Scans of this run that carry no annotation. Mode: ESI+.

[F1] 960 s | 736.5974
112.0305, 3.2 / 245.1642, 31.9 / 246.1667, 3.1 / 378.2984, 51.7 / 378.7996, 22.4 / 379.3015, 5.8 / 381.3065, 100.0 / 382.3108, 21.0 / 557.4556, 38.0 / 557.9578, 27.6 / 558.4598, 9.9 / 558.9612, 3.1

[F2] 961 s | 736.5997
112.0312, 3.9 / 223.0533, 2.1 / 245.1640, 25.3 / 378.2982, 51.4 / 378.8000, 22.0 / 379.3015, 7.5 / 381.3068, 100.0 / 382.3113, 21.3 / 383.3138, 2.3 / 415.2848, 2.0 / 557.4561, 39.7 / 557.9582, 26.8 / 558.4589, 7.5 / 558.9615, 3.2

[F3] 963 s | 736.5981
112.0308, 7.5 / 245.1643, 21.5 / 378.2993, 35.8 / 378.8004, 15.1 / 381.3063, 100.0 / 382.3098, 23.2 / 557.4573, 33.2 / 557.9576, 16.1 / 558.4576, 6.0 / 563.5140, 4.7

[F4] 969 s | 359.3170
67.0556, 6.2 / 71.0873, 26.4 / 81.0717, 29.4 / 83.0874, 16.8 / 85.1028, 34.4 / 95.0875, 59.9 / 97.1032, 26.2 / 99.1190, 7.9 / 109.1033, 27.0 / 111.1194, 13.2 / 123.1195, 18.1 / 137.1356, 10.4 / 249.2632, 8.2 / 267.2745, 92.7 / 268.2781, 18.4 / 285.2862, 8.6 / 341.3132, 100.0 / 342.3170, 24.0

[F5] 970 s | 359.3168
67.0561, 5.3 / 71.0872, 18.7 / 81.0716, 25.5 / 83.0873, 15.7 / 85.1030, 33.1 / 95.0876, 56.2 / 97.1031, 20.4 / 99.1189, 5.0 / 109.1036, 27.9 / 111.1194, 11.2 / 123.1196, 13.2 / 137.1355, 9.9 / 249.2634, 7.4 / 267.2746, 88.2 / 268.2786, 16.7 / 285.2850, 12.1 / 341.3131, 100.0 / 342.3167, 22.4

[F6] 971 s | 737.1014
245.1649, 2.5 / 378.2981, 26.4 / 378.7996, 12.3 / 379.3008, 4.3 / 381.3066, 100.0 / 382.3105, 8.3 / 557.4562, 12.9 / 557.9579, 8.5 / 558.4590, 3.2

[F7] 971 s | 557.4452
71.0871, 3.8 / 85.1031, 7.0 / 95.0873, 8.5 / 112.0307, 27.1 / 131.0047, 12.2 / 197.1336, 10.0 / 223.0543, 24.9 / 245.1646, 70.8 / 254.1704, 9.9 / 323.2336, 20.3 / 341.2448, 14.9 / 341.3122, 6.4 / 359.2561, 9.4 / 378.2977, 100.0 / 378.8001, 44.8 / 379.3013, 10.4 / 415.2834, 21.7 / 433.2930, 4.9

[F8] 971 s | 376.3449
81.0712, 23.2 / 85.1029, 17.4 / 95.0876, 35.4 / 109.1034, 24.0 / 112.0303, 43.5 / 112.9923, 16.0 / 131.0045, 100.0 / 149.0159, 15.6 / 223.0557, 24.8 / 245.1652, 24.6 / 267.2747, 74.6 / 323.2340, 85.5 / 341.2451, 45.1 / 341.3134, 92.9 / 342.3175, 27.0 / 359.2545, 25.9 / 359.3268, 19.2

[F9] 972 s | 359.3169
71.0871, 18.5 / 81.0716, 23.4 / 83.0874, 15.5 / 85.1030, 30.4 / 95.0876, 47.5 / 97.1032, 19.9 / 99.1190, 4.7 / 109.1034, 27.7 / 111.1194, 11.6 / 123.1196, 14.1 / 137.1357, 9.1 / 151.1516, 4.4 / 249.2636, 8.1 / 267.2744, 85.6 / 268.2779, 17.4 / 285.2854, 11.4 / 341.3130, 100.0 / 342.3165, 22.5

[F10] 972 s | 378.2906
71.0865, 19.7 / 85.1034, 21.5 / 95.0876, 17.2 / 112.0304, 67.1 / 131.0048, 100.0 / 149.0156, 26.4 / 223.0536, 28.3 / 245.1641, 26.8 / 267.2743, 35.3 / 268.2784, 16.3 / 323.2331, 81.7 / 324.2367, 20.0 / 341.2447, 59.9 / 341.3139, 52.0 / 342.2497, 16.3 / 342.3167, 27.5 / 359.2559, 29.8 / 359.3221, 17.9

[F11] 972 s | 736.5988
245.1646, 6.1 / 378.2980, 54.1 / 378.7995, 26.8 / 379.3016, 7.6 / 381.3064, 100.0 / 382.3100, 20.0 / 557.4557, 27.1 / 557.9573, 19.5 / 558.4588, 7.3

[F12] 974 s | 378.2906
85.1026, 19.6 / 95.0878, 26.8 / 109.1034, 14.4 / 112.0303, 65.0 / 112.9938, 13.9 / 131.0041, 100.0 / 149.0147, 25.4 / 223.0550, 27.1 / 245.1642, 16.9 / 267.2740, 43.0 / 323.2333, 66.4 / 324.2372, 16.3 / 341.2439, 59.3 / 341.3134, 46.0 / 342.2481, 14.0 / 342.3168, 26.3 / 359.2563, 34.9 / 359.3248, 18.7

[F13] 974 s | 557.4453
71.0867, 5.7 / 85.1030, 10.4 / 95.0877, 7.4 / 112.0306, 33.5 / 131.0050, 17.2 / 197.1332, 17.2 / 223.0540, 24.8 / 245.1642, 88.8 / 254.1714, 9.4 / 323.2334, 25.5 / 341.2454, 18.8 / 341.3120, 8.0 / 359.2567, 9.5 / 378.2982, 100.0 / 378.7993, 46.6 / 379.3010, 15.6 / 415.2834, 19.8 / 416.2886, 5.3

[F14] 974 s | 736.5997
245.1644, 6.3 / 378.2982, 59.8 / 378.8000, 27.2 / 379.3012, 7.7 / 381.3067, 100.0 / 382.3102, 21.3 / 557.4557, 27.7 / 557.9573, 19.0 / 558.4593, 7.3

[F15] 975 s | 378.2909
71.0874, 14.5 / 85.1029, 13.2 / 95.0877, 18.8 / 109.1041, 14.4 / 112.0306, 41.5 / 112.9933, 11.8 / 131.0043, 100.0 / 149.0159, 20.6 / 223.0554, 36.0 / 245.1624, 12.9 / 267.2748, 30.3 / 323.2340, 65.8 / 324.2366, 10.7 / 341.2456, 52.4 / 341.3118, 44.4 / 342.3170, 14.9 / 359.2549, 27.2 / 359.3221, 10.1

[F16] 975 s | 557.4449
85.1030, 4.1 / 95.0875, 6.9 / 112.0304, 28.1 / 121.0356, 4.0 / 131.0042, 8.1 / 197.1325, 11.6 / 223.0540, 23.3 / 245.1639, 68.0 / 254.1688, 8.5 / 323.2343, 19.9 / 324.2367, 5.0 / 341.2462, 12.6 / 341.3119, 6.1 / 359.2545, 7.3 / 378.2975, 100.0 / 378.7997, 39.9 / 379.3019, 10.6 / 415.2838, 20.2

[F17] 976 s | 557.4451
85.1035, 7.2 / 95.0882, 5.8 / 109.1042, 5.0 / 112.0301, 23.7 / 131.0051, 11.2 / 197.1333, 13.3 / 223.0539, 24.4 / 245.1640, 67.2 / 246.1640, 5.0 / 254.1695, 10.4 / 323.2333, 16.9 / 341.2431, 12.7 / 341.3145, 7.0 / 359.2562, 5.5 / 378.2973, 100.0 / 378.7987, 44.5 / 379.3011, 15.2 / 415.2835, 24.7

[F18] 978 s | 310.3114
69.0712, 34.9 / 81.0714, 33.8 / 83.0869, 100.0 / 93.0713, 32.3 / 95.0874, 58.2 / 97.0657, 30.2 / 97.1035, 58.8 / 100.0779, 36.8 / 107.0872, 35.8 / 109.1027, 24.7 / 111.1193, 29.4 / 114.0945, 31.9 / 121.1037, 27.6 / 135.1191, 21.9 / 149.1354, 25.8 / 275.2802, 39.4 / 293.2902, 97.2 / 294.2930, 24.7

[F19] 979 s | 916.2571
378.2976, 100.0 / 378.7994, 43.0 / 379.3004, 12.0 / 379.8014, 4.0 / 557.4552, 58.4 / 557.9573, 41.1 / 558.4583, 17.0 / 558.9592, 3.8 / 736.6129, 6.0 / 737.1176, 5.8

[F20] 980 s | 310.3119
69.0716, 44.5 / 81.0713, 57.7 / 83.0871, 88.2 / 86.0623, 31.4 / 93.0715, 43.8 / 95.0876, 58.0 / 97.0668, 47.0 / 97.1029, 66.7 / 100.0785, 48.3 / 107.0882, 46.4 / 109.1039, 43.5 / 111.0831, 39.6 / 111.1193, 45.8 / 114.0936, 51.6 / 121.1040, 44.2 / 135.1191, 45.4 / 275.2798, 62.9 / 293.2902, 100.0

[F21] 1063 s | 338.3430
83.0866, 10.6 / 95.0877, 5.1 / 97.1027, 8.2 / 100.0778, 7.0 / 321.3205, 17.5 / 338.3471, 100.0

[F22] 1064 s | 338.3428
69.0712, 7.5 / 81.0712, 6.7 / 83.0869, 16.4 / 93.0713, 5.0 / 95.0870, 10.7 / 97.0661, 6.2 / 97.1028, 14.1 / 100.0773, 5.8 / 107.0868, 5.4 / 109.1029, 5.2 / 111.0819, 5.3 / 111.1188, 6.0 / 114.0934, 5.3 / 121.1033, 6.3 / 135.1187, 5.4 / 303.3094, 7.4 / 321.3203, 19.6 / 338.3473, 100.0

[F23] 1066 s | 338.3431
69.0710, 6.6 / 81.0710, 6.3 / 83.0868, 14.6 / 93.0715, 5.2 / 95.0870, 7.9 / 97.0661, 5.2 / 97.1027, 12.8 / 100.0773, 6.8 / 107.0870, 4.7 / 109.1029, 5.1 / 111.1185, 4.8 / 114.0930, 6.0 / 121.1030, 5.3 / 135.1192, 5.4 / 303.3101, 7.3 / 321.3208, 18.9 / 322.3245, 4.3 / 338.3475, 100.0

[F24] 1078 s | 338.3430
81.0710, 10.0 / 83.0865, 20.9 / 86.0609, 7.5 / 93.0712, 7.9 / 95.0869, 12.1 / 97.0655, 7.5 / 97.1026, 18.0 / 100.0769, 9.0 / 107.0867, 7.2 / 109.1026, 6.2 / 111.0821, 6.7 / 111.1179, 6.1 / 114.0926, 8.3 / 121.1029, 7.9 / 135.1196, 9.3 / 303.3104, 9.9 / 321.3219, 18.7 / 338.3468, 100.0

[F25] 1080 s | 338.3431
69.0710, 7.7 / 81.0713, 9.0 / 83.0866, 16.9 / 93.0712, 8.1 / 95.0872, 9.8 / 97.0658, 9.0 / 97.1029, 17.2 / 100.0774, 8.6 / 107.0872, 7.7 / 109.1028, 8.2 / 111.1189, 6.9 / 121.1027, 6.0 / 135.1195, 6.6 / 149.1342, 5.1 / 303.3093, 9.0 / 321.3192, 18.3 / 322.3233, 5.0 / 338.3474, 100.0

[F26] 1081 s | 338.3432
69.0709, 6.8 / 81.0713, 7.3 / 83.0869, 16.0 / 93.0717, 7.4 / 95.0871, 13.3 / 97.0660, 7.5 / 97.1026, 17.4 / 100.0775, 7.5 / 107.0873, 6.2 / 109.1035, 4.6 / 111.0823, 4.7 / 111.1183, 5.3 / 114.0932, 5.9 / 121.1034, 7.1 / 135.1192, 7.7 / 303.3103, 9.0 / 321.3206, 19.2 / 338.3470, 100.0

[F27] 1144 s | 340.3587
74.0609, 4.9 / 88.0765, 13.6 / 102.0926, 9.2 / 116.1075, 3.2 / 340.3613, 100.0

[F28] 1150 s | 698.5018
81.0706, 4.7 / 83.0863, 4.3 / 85.1023, 5.9 / 95.0865, 8.9 / 107.0866, 5.7 / 109.1020, 5.2 / 111.0453, 10.3 / 119.0868, 100.0 / 120.0900, 7.8 / 129.0561, 8.2 / 133.0661, 4.1 / 135.0819, 17.0 / 239.2400, 11.7 / 385.3002, 10.9 / 386.3018, 3.9 / 519.3751, 11.7 / 653.4485, 6.1 / 698.5048, 30.0

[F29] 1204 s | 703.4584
563.5090, 4.4 / 703.4589, 100.0

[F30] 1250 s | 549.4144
81.0702, 4.8 / 95.0855, 10.6 / 127.1118, 7.7 / 155.1438, 9.2 / 549.4151, 100.0

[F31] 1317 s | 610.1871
73.0468, 65.7 / 147.0659, 34.1 / 149.0446, 28.0 / 221.0843, 56.4 / 222.0863, 9.8 / 239.0954, 28.8 / 266.9991, 42.7 / 268.0002, 9.7 / 281.0516, 39.7 / 282.0526, 11.8 / 285.0099, 32.8 / 299.0627, 26.9 / 326.9657, 7.8 / 355.0699, 100.0 / 356.0714, 30.1 / 357.0677, 14.6 / 400.9851, 13.0 / 610.1851, 79.3

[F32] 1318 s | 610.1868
73.0462, 65.2 / 147.0654, 38.4 / 149.0448, 26.6 / 207.0324, 7.4 / 221.0841, 56.8 / 222.0848, 13.6 / 239.0953, 24.9 / 266.9993, 48.9 / 268.0004, 10.0 / 281.0511, 43.5 / 282.0512, 11.2 / 285.0096, 39.3 / 299.0617, 26.0 / 355.0697, 100.0 / 356.0702, 31.7 / 357.0682, 16.2 / 400.9837, 17.4 / 610.1836, 86.7

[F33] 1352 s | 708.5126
383.1406, 4.4 / 439.2050, 28.1 / 440.2070, 9.0 / 495.2653, 100.0 / 496.2681, 24.9 / 497.2742, 5.7 / 551.3284, 47.5 / 552.3314, 18.2 / 607.3904, 12.9 / 608.3959, 7.0 / 663.4514, 47.0 / 664.4560, 22.9 / 665.4568, 4.9 / 708.5112, 67.6

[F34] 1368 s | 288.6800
70.0648, 30.6 / 83.0597, 2.3 / 86.0959, 17.6 / 93.0441, 2.5 / 95.0596, 4.8 / 110.0707, 100.0 / 111.0729, 6.0 / 116.0700, 62.3 / 117.0743, 2.6 / 138.0650, 3.0 / 161.1084, 2.6 / 178.1329, 20.1 / 179.1364, 3.4 / 223.1551, 19.4 / 224.1570, 3.0 / 251.1497, 22.2 / 252.1535, 4.6

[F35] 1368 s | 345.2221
70.0647, 70.7 / 86.0957, 14.0 / 110.0709, 100.0 / 111.0741, 6.5 / 116.0696, 14.1 / 178.1332, 20.0 / 217.1485, 4.0 / 223.1546, 32.7 / 224.1582, 6.5 / 229.1538, 71.1 / 230.1577, 8.7 / 251.1492, 42.3

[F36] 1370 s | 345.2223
70.0648, 69.8 / 71.0681, 3.6 / 83.0599, 3.4 / 86.0962, 13.9 / 110.0707, 100.0 / 111.0739, 5.4 / 116.0699, 11.9 / 138.0658, 6.3 / 178.1340, 21.9 / 179.1369, 2.9 / 183.1499, 4.8 / 217.1483, 3.7 / 223.1550, 31.8 / 224.1573, 5.4 / 229.1536, 52.0 / 230.1575, 6.0 / 251.1496, 31.0 / 252.1525, 5.0

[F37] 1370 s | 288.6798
70.0646, 30.6 / 83.0605, 3.5 / 86.0961, 17.6 / 93.0440, 2.4 / 95.0598, 3.8 / 110.0708, 100.0 / 111.0735, 6.4 / 116.0701, 76.4 / 117.0735, 7.7 / 138.0663, 3.5 / 178.1329, 21.7 / 181.1088, 2.2 / 223.1547, 23.2 / 224.1586, 4.2 / 251.1496, 34.4 / 252.1528, 5.2

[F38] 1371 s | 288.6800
70.0647, 29.4 / 83.0604, 3.2 / 86.0963, 14.9 / 93.0441, 2.5 / 95.0596, 4.6 / 110.0708, 100.0 / 111.0737, 6.9 / 116.0701, 70.2 / 117.0732, 4.9 / 161.1078, 2.6 / 178.1330, 19.2 / 223.1546, 18.9 / 251.1497, 27.7 / 252.1519, 3.5

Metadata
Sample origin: Burkholderia
Mass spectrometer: impact
Preparation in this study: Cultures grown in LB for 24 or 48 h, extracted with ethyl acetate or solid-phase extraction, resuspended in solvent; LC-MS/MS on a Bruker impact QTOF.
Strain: Burkholderia cenocepacia J2315
Extract: solid-phase extraction
Genotype: wild type
Medium: LB
Study: Burkholderia trimethoprim LB
